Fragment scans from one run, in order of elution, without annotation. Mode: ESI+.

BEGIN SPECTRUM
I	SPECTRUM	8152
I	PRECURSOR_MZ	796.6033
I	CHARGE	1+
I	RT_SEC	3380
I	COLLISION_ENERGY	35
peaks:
MZ 779.4461 INT 86
MZ 778.0556 INT 57
MZ 748.3796 INT 63
MZ 605.1425 INT 67
MZ 546.4192 INT 57
MZ 545.2468 INT 820
MZ 495.2793 INT 61
MZ 494.2693 INT 95
MZ 493.3889 INT 999
MZ 396.4201 INT 49
END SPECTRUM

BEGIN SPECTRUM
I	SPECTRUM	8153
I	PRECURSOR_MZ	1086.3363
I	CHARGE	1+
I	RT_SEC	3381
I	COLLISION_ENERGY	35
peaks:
MZ 1037.4594 INT 455
MZ 748.7502 INT 155
MZ 502.9937 INT 131
MZ 444.8595 INT 338
MZ 429.0262 INT 274
MZ 370.9271 INT 179
MZ 367.7869 INT 135
MZ 355.1487 INT 999
MZ 342.1054 INT 334
MZ 325.7870 INT 197
END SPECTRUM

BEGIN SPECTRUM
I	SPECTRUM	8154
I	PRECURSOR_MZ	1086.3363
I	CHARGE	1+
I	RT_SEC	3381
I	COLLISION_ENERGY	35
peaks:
MZ 1059.8416 INT 331
MZ 1038.3038 INT 870
MZ 444.9615 INT 456
MZ 429.8426 INT 346
MZ 428.8350 INT 384
MZ 370.7264 INT 340
MZ 357.2520 INT 359
MZ 355.9639 INT 473
MZ 355.0206 INT 999
MZ 341.1880 INT 281
END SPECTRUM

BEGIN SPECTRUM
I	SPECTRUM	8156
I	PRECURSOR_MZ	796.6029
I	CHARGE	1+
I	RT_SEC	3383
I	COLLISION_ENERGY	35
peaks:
MZ 761.5367 INT 66
MZ 760.8821 INT 41
MZ 617.2598 INT 999
MZ 599.4587 INT 182
MZ 545.3384 INT 55
MZ 493.4275 INT 67
MZ 361.3290 INT 124
MZ 313.3040 INT 757
MZ 287.3040 INT 207
END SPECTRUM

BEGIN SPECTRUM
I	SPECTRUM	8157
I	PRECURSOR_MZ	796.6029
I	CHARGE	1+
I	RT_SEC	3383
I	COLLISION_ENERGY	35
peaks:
MZ 779.5940 INT 128
MZ 618.3683 INT 72
MZ 566.5953 INT 69
MZ 546.4958 INT 57
MZ 545.2790 INT 953
MZ 541.6539 INT 43
MZ 494.4490 INT 189
MZ 493.2801 INT 999
MZ 313.2902 INT 90
END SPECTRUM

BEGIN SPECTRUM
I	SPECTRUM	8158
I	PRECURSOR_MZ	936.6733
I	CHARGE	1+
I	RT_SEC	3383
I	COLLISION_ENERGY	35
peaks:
MZ 918.7685 INT 272
MZ 917.9371 INT 258
MZ 887.4516 INT 228
MZ 835.8008 INT 212
MZ 726.8740 INT 418
MZ 685.5186 INT 249
MZ 683.2867 INT 999
MZ 679.5034 INT 266
MZ 657.7507 INT 557
MZ 657.0903 INT 878
END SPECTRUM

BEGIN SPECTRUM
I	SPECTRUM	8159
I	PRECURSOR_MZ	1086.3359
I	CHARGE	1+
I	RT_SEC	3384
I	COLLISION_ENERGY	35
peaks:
MZ 1037.1665 INT 372
MZ 1036.1361 INT 449
MZ 503.9701 INT 325
MZ 502.8211 INT 402
MZ 444.7857 INT 340
MZ 428.9366 INT 913
MZ 370.9087 INT 413
MZ 354.9631 INT 999
MZ 341.0680 INT 872
MZ 325.1175 INT 293
END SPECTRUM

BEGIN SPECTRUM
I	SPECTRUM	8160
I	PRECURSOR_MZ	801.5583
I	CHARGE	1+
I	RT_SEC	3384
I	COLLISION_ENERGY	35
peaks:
MZ 545.3193 INT 999
MZ 497.3386 INT 383
END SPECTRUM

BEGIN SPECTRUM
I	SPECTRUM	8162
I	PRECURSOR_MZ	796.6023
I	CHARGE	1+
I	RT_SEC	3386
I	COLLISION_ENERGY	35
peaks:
MZ 761.4471 INT 95
MZ 617.3514 INT 999
MZ 616.7337 INT 167
MZ 599.5045 INT 211
MZ 545.3345 INT 109
MZ 493.2825 INT 89
MZ 361.2581 INT 153
MZ 313.2605 INT 804
MZ 287.1993 INT 159
MZ 269.2041 INT 68
END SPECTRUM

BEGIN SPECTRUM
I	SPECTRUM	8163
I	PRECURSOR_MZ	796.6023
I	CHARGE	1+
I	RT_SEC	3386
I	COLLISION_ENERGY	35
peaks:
MZ 779.3474 INT 50
MZ 546.4293 INT 94
MZ 545.3096 INT 999
MZ 497.2916 INT 46
MZ 493.4178 INT 648
END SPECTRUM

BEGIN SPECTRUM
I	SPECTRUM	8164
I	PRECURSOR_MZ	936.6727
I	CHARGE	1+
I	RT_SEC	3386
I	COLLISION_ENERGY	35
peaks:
MZ 866.4138 INT 973
MZ 865.6838 INT 922
MZ 683.3691 INT 980
MZ 679.7824 INT 876
MZ 657.5135 INT 793
MZ 655.5828 INT 837
MZ 591.5728 INT 571
MZ 590.1989 INT 999
MZ 577.5212 INT 695
MZ 339.2938 INT 802
END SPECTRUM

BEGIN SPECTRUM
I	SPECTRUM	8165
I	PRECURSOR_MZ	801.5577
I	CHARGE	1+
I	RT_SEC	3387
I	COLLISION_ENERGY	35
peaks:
MZ 545.3548 INT 999
MZ 497.3825 INT 318
END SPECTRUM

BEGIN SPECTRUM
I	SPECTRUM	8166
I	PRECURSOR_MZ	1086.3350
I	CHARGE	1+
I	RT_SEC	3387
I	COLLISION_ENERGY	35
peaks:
MZ 1036.3884 INT 524
MZ 727.1708 INT 210
MZ 502.7166 INT 461
MZ 444.9601 INT 463
MZ 428.9156 INT 450
MZ 371.0359 INT 350
MZ 355.1384 INT 999
MZ 341.0610 INT 320
MZ 326.6588 INT 162
MZ 325.1678 INT 187
END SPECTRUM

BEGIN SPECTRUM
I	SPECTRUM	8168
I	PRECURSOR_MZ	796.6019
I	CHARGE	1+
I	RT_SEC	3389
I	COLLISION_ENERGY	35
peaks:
MZ 761.3585 INT 91
MZ 617.2327 INT 999
MZ 599.4058 INT 228
MZ 545.2975 INT 125
MZ 493.2476 INT 92
MZ 361.3443 INT 109
MZ 313.2735 INT 709
MZ 287.2424 INT 156
MZ 269.1859 INT 69
END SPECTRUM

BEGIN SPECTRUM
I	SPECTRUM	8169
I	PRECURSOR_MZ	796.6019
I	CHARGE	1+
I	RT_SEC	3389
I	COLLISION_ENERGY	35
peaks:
MZ 779.3652 INT 47
MZ 546.6044 INT 45
MZ 545.2893 INT 999
MZ 494.2992 INT 130
MZ 493.3694 INT 469
END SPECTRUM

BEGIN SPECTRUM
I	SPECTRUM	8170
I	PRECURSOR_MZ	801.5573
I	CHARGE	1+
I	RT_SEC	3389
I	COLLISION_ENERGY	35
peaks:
MZ 545.2787 INT 999
MZ 497.3290 INT 369
END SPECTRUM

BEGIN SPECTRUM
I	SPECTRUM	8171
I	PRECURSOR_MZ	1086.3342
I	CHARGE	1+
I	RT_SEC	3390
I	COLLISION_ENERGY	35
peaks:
MZ 1037.8333 INT 396
MZ 1037.0546 INT 492
MZ 502.9235 INT 232
MZ 428.9899 INT 599
MZ 414.8749 INT 202
MZ 371.0128 INT 499
MZ 355.9092 INT 319
MZ 355.1507 INT 999
MZ 341.1228 INT 211
MZ 325.0417 INT 360
END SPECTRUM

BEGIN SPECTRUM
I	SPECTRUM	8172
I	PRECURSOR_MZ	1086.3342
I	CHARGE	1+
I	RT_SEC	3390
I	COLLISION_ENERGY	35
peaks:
MZ 1054.8472 INT 265
MZ 1036.5741 INT 599
MZ 1035.9080 INT 458
MZ 502.7675 INT 298
MZ 445.0873 INT 505
MZ 428.9411 INT 995
MZ 370.9593 INT 591
MZ 355.1291 INT 999
MZ 340.8533 INT 541
MZ 326.9894 INT 276
END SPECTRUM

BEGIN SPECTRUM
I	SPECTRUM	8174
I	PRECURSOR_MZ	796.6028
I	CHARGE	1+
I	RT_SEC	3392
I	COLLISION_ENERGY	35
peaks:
MZ 761.4769 INT 81
MZ 617.3229 INT 999
MZ 616.7197 INT 120
MZ 599.3349 INT 242
MZ 545.2944 INT 135
MZ 493.3315 INT 130
MZ 361.2346 INT 126
MZ 313.2771 INT 913
MZ 287.2359 INT 170
MZ 269.3385 INT 55
END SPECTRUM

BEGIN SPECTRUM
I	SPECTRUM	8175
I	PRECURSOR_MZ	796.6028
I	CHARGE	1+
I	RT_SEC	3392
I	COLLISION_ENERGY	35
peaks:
MZ 779.6157 INT 41
MZ 546.3217 INT 98
MZ 545.2920 INT 999
MZ 494.1112 INT 50
MZ 493.2560 INT 638
END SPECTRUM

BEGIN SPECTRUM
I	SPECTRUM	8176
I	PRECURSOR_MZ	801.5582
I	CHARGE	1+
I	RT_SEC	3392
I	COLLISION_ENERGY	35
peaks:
MZ 545.3283 INT 999
MZ 497.3372 INT 350
END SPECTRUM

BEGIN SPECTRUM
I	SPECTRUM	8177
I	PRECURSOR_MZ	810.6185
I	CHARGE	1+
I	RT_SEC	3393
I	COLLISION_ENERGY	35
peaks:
MZ 617.3552 INT 620
MZ 599.4843 INT 232
MZ 361.2231 INT 272
MZ 313.2432 INT 999
MZ 287.3211 INT 299
MZ 269.1945 INT 224
MZ 259.2873 INT 55
END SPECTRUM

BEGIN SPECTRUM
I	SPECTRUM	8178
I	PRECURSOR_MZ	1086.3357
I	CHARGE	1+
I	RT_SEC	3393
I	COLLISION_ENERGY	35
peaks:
MZ 1037.6157 INT 440
MZ 1036.3679 INT 481
MZ 444.9727 INT 726
MZ 429.9986 INT 568
MZ 428.8634 INT 827
MZ 372.1108 INT 724
MZ 371.0990 INT 722
MZ 356.0819 INT 722
MZ 355.1104 INT 999
MZ 341.1254 INT 563
END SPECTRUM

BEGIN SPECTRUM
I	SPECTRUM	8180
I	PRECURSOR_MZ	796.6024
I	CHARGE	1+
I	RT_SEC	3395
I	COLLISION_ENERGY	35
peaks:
MZ 761.3959 INT 83
MZ 617.2939 INT 999
MZ 616.6879 INT 123
MZ 599.3644 INT 174
MZ 545.3360 INT 133
MZ 493.2787 INT 93
MZ 361.3467 INT 135
MZ 313.2553 INT 756
MZ 287.1320 INT 190
MZ 269.3097 INT 50
END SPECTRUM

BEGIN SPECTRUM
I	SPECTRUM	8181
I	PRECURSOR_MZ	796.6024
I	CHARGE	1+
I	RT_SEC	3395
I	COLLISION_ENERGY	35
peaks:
MZ 546.1450 INT 97
MZ 545.2743 INT 999
MZ 493.3337 INT 553
END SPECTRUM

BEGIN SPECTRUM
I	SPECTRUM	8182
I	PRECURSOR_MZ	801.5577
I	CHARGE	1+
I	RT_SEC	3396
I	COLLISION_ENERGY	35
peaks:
MZ 545.3214 INT 999
MZ 497.3218 INT 350
END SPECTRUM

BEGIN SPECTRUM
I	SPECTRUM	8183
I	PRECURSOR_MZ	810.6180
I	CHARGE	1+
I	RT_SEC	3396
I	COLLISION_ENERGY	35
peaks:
MZ 617.4293 INT 458
MZ 616.7804 INT 93
MZ 599.4332 INT 174
MZ 361.3477 INT 203
MZ 313.3705 INT 999
MZ 287.3112 INT 230
MZ 269.2931 INT 158
END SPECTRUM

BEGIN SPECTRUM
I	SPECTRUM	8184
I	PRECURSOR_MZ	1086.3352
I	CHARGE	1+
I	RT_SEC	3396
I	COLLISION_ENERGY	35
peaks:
MZ 1037.3826 INT 187
MZ 981.6863 INT 163
MZ 446.0305 INT 182
MZ 445.2939 INT 180
MZ 429.0345 INT 999
MZ 370.9785 INT 302
MZ 356.0241 INT 168
MZ 355.0197 INT 604
MZ 341.0059 INT 178
MZ 325.2449 INT 151
END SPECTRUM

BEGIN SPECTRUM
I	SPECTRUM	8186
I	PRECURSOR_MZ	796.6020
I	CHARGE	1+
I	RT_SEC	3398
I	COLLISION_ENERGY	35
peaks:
MZ 761.3250 INT 73
MZ 617.2932 INT 999
MZ 599.3919 INT 185
MZ 545.3583 INT 132
MZ 493.4202 INT 68
MZ 361.2927 INT 112
MZ 313.2769 INT 722
MZ 287.1456 INT 140
MZ 269.0682 INT 46
END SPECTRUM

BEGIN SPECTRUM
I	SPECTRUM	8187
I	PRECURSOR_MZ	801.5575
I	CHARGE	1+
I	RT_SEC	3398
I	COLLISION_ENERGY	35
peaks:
MZ 545.2906 INT 999
MZ 497.3032 INT 374
END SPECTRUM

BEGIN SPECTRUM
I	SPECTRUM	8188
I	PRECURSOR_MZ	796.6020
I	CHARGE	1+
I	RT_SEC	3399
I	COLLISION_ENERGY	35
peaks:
MZ 546.3152 INT 105
MZ 545.2870 INT 999
MZ 494.3917 INT 74
MZ 493.3159 INT 530
END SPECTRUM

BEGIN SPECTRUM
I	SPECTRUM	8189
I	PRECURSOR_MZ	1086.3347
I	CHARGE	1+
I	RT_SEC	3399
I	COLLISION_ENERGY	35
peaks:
MZ 1038.5779 INT 999
MZ 503.3314 INT 323
MZ 485.4575 INT 357
MZ 430.0400 INT 319
MZ 428.8987 INT 626
MZ 371.4307 INT 376
MZ 357.0120 INT 365
MZ 355.8299 INT 572
MZ 355.1349 INT 827
MZ 341.9594 INT 621
END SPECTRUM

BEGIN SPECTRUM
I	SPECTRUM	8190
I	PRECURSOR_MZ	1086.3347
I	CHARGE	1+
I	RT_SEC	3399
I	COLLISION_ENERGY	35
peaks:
MZ 1041.7549 INT 228
MZ 1036.7266 INT 293
MZ 1036.0958 INT 926
MZ 622.0472 INT 172
MZ 518.5334 INT 305
MZ 444.9208 INT 365
MZ 428.9932 INT 781
MZ 355.1292 INT 999
MZ 340.9771 INT 563
MZ 325.0863 INT 273
END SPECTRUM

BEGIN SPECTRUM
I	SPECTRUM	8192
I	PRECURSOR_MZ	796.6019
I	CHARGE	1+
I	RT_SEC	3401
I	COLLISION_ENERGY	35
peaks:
MZ 779.1176 INT 41
MZ 761.3838 INT 74
MZ 617.2870 INT 999
MZ 599.4528 INT 161
MZ 545.3464 INT 176
MZ 493.4181 INT 62
MZ 361.3484 INT 116
MZ 313.2599 INT 733
MZ 287.2845 INT 173
MZ 269.3210 INT 55
END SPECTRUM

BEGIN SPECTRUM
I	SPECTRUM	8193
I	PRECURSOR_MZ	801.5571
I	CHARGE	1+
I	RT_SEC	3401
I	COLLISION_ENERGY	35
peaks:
MZ 545.3259 INT 999
MZ 497.2763 INT 410
END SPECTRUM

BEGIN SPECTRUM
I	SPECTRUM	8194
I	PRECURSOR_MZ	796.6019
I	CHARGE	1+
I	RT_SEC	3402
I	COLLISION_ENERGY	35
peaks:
MZ 779.5563 INT 55
MZ 681.4647 INT 40
MZ 546.3364 INT 45
MZ 545.2829 INT 999
MZ 493.3214 INT 491
END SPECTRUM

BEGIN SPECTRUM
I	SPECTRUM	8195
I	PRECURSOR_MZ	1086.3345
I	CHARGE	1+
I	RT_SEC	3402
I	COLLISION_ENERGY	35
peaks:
MZ 1037.5502 INT 999
MZ 1036.5557 INT 460
MZ 445.2092 INT 531
MZ 444.5265 INT 316
MZ 430.2105 INT 536
MZ 428.8689 INT 507
MZ 371.1353 INT 411
MZ 356.1093 INT 407
MZ 355.1193 INT 668
MZ 341.1312 INT 346
END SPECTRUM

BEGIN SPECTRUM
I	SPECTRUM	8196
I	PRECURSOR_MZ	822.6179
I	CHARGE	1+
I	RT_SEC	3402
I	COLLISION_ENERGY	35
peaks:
MZ 822.6247 INT 755
MZ 803.0461 INT 578
MZ 773.4420 INT 922
MZ 753.2408 INT 999
MZ 695.5176 INT 435
MZ 648.5540 INT 647
MZ 629.6674 INT 543
MZ 551.1971 INT 531
MZ 422.4222 INT 541
MZ 339.3546 INT 845
END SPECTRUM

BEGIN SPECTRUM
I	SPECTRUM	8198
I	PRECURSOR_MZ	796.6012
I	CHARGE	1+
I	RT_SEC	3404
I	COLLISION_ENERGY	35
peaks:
MZ 761.3308 INT 94
MZ 617.3701 INT 999
MZ 616.7101 INT 79
MZ 599.5187 INT 161
MZ 545.3741 INT 133
MZ 493.3207 INT 68
MZ 361.2605 INT 129
MZ 313.2575 INT 803
MZ 287.2462 INT 152
MZ 269.3175 INT 65
END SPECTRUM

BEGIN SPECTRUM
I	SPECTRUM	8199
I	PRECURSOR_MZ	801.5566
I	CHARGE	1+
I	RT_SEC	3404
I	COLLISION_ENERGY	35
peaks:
MZ 545.2994 INT 999
MZ 497.4409 INT 320
END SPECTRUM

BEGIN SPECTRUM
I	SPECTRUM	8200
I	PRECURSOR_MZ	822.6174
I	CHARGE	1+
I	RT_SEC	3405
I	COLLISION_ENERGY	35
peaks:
MZ 772.3527 INT 308
MZ 755.3876 INT 276
MZ 745.5874 INT 236
MZ 726.8878 INT 350
MZ 715.5000 INT 341
MZ 648.5380 INT 315
MZ 643.1882 INT 999
MZ 566.2239 INT 233
MZ 545.3392 INT 280
MZ 497.3389 INT 255
END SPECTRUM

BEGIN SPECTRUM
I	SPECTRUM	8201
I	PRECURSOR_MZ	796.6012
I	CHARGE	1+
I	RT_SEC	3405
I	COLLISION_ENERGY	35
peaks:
MZ 779.5419 INT 55
MZ 681.5344 INT 54
MZ 546.3535 INT 56
MZ 545.3559 INT 999
MZ 541.1750 INT 46
MZ 495.5720 INT 48
MZ 493.3207 INT 463
END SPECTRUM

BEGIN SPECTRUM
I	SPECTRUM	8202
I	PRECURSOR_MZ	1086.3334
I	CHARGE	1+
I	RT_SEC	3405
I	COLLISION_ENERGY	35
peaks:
MZ 1043.9656 INT 367
MZ 504.9417 INT 434
MZ 503.7535 INT 412
MZ 502.8507 INT 664
MZ 428.9400 INT 999
MZ 372.1071 INT 418
MZ 357.2469 INT 508
MZ 356.1960 INT 705
MZ 355.0764 INT 746
MZ 340.9719 INT 666
END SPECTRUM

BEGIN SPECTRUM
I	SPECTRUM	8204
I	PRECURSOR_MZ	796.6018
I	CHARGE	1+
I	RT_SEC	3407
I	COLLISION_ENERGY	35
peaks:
MZ 761.2540 INT 112
MZ 617.3726 INT 999
MZ 616.7247 INT 143
MZ 599.4506 INT 195
MZ 545.3605 INT 146
MZ 493.3788 INT 90
MZ 361.2817 INT 137
MZ 313.2645 INT 812
MZ 287.1631 INT 161
MZ 269.3055 INT 64
END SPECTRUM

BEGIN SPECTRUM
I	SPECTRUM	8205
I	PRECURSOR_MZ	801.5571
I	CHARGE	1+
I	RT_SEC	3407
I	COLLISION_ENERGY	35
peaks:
MZ 545.2948 INT 999
MZ 497.3558 INT 349
END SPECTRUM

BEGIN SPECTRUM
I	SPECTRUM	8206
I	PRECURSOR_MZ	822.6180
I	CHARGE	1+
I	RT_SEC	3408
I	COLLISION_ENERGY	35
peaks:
MZ 822.6133 INT 150
MZ 803.5235 INT 234
MZ 772.8718 INT 251
MZ 763.6526 INT 210
MZ 762.5203 INT 271
MZ 705.3307 INT 161
MZ 643.4357 INT 999
MZ 621.5666 INT 247
MZ 611.3467 INT 119
MZ 339.2163 INT 693
END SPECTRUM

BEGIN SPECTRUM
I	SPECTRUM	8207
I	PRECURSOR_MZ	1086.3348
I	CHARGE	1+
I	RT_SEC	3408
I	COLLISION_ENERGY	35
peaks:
MZ 1037.2109 INT 736
MZ 785.6445 INT 187
MZ 504.1490 INT 210
MZ 502.7776 INT 260
MZ 428.8236 INT 162
MZ 414.8975 INT 167
MZ 355.9849 INT 276
MZ 355.1449 INT 999
MZ 341.0502 INT 400
MZ 325.1186 INT 289
END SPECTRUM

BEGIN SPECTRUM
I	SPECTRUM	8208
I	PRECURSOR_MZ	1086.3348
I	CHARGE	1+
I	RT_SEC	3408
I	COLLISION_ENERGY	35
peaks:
MZ 1069.9421 INT 546
MZ 1043.6768 INT 572
MZ 1037.7617 INT 999
MZ 970.2340 INT 584
MZ 809.1617 INT 523
MZ 747.4890 INT 490
MZ 645.4800 INT 799
MZ 428.7783 INT 648
MZ 371.0419 INT 683
MZ 327.0774 INT 543
END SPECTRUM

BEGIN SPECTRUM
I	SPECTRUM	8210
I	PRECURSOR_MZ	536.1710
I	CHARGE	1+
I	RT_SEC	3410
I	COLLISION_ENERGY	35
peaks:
MZ 519.8382 INT 438
MZ 518.8043 INT 999
MZ 518.0569 INT 143
MZ 512.4109 INT 147
MZ 511.3611 INT 203
MZ 503.8913 INT 243
MZ 502.9423 INT 530
MZ 494.8680 INT 124
MZ 282.1022 INT 215
MZ 281.0537 INT 875
END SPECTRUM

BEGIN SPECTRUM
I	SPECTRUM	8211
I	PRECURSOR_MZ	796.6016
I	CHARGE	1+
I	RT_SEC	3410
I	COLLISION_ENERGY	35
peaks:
MZ 787.7173 INT 150
MZ 778.2560 INT 285
MZ 773.1606 INT 999
MZ 767.7816 INT 171
MZ 764.4428 INT 172
MZ 750.0908 INT 392
MZ 722.3492 INT 396
MZ 714.9494 INT 177
MZ 646.3637 INT 194
MZ 475.0389 INT 148
END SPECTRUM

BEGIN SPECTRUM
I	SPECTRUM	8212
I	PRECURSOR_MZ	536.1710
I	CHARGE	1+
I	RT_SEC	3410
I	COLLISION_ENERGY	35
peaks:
MZ 527.7104 INT 135
MZ 519.8330 INT 999
MZ 518.8622 INT 246
MZ 514.2396 INT 102
MZ 513.5468 INT 210
MZ 504.0322 INT 296
MZ 503.4116 INT 311
MZ 368.9993 INT 99
MZ 282.1680 INT 523
MZ 281.0499 INT 462
END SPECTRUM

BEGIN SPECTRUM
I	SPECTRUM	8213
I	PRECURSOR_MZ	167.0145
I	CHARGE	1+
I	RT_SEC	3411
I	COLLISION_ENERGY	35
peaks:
MZ 125.9384 INT 999
END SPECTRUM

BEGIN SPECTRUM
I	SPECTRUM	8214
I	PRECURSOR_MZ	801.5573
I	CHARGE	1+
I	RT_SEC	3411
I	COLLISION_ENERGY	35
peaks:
MZ 785.8328 INT 201
MZ 782.7604 INT 317
MZ 778.2260 INT 436
MZ 758.0187 INT 171
MZ 755.2883 INT 398
MZ 660.6413 INT 457
MZ 545.3615 INT 999
MZ 504.7801 INT 164
MZ 497.3787 INT 473
MZ 479.5837 INT 370
END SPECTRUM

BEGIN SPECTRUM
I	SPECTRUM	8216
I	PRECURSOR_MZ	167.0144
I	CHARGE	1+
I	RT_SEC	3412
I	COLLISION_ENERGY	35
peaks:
MZ 125.9372 INT 999
END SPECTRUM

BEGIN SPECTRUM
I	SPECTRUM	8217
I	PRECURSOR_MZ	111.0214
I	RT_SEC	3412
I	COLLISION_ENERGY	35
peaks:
MZ 99.4075 INT 165
MZ 90.7012 INT 999
END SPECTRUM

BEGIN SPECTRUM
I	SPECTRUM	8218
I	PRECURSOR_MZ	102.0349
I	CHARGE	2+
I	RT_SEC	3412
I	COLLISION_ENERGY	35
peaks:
MZ 90.3106 INT 145
MZ 81.7156 INT 999
END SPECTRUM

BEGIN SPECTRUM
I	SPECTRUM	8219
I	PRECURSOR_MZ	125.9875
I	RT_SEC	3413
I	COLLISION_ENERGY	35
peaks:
MZ 85.0157 INT 999
END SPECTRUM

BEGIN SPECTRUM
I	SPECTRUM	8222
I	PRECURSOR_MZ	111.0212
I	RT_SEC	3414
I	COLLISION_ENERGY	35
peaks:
MZ 109.1210 INT 518
MZ 104.9614 INT 786
MZ 102.0869 INT 999
MZ 93.1304 INT 236
MZ 71.0963 INT 849
END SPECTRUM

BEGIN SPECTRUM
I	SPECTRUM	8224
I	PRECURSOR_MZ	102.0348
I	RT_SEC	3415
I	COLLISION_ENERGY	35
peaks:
MZ 88.9002 INT 999
MZ 85.1177 INT 764
MZ 70.0240 INT 325
END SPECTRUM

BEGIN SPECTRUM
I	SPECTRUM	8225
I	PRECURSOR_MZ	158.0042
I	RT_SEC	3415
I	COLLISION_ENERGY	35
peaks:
MZ 116.9713 INT 999
MZ 107.0141 INT 183
END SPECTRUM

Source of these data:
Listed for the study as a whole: Physcomitrium patens, blank sample
Instrument: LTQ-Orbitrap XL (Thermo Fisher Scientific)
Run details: strain: Gransden; tissue: gametophore; organism: Physcomitrium patens; treatment: 18O treatment
Data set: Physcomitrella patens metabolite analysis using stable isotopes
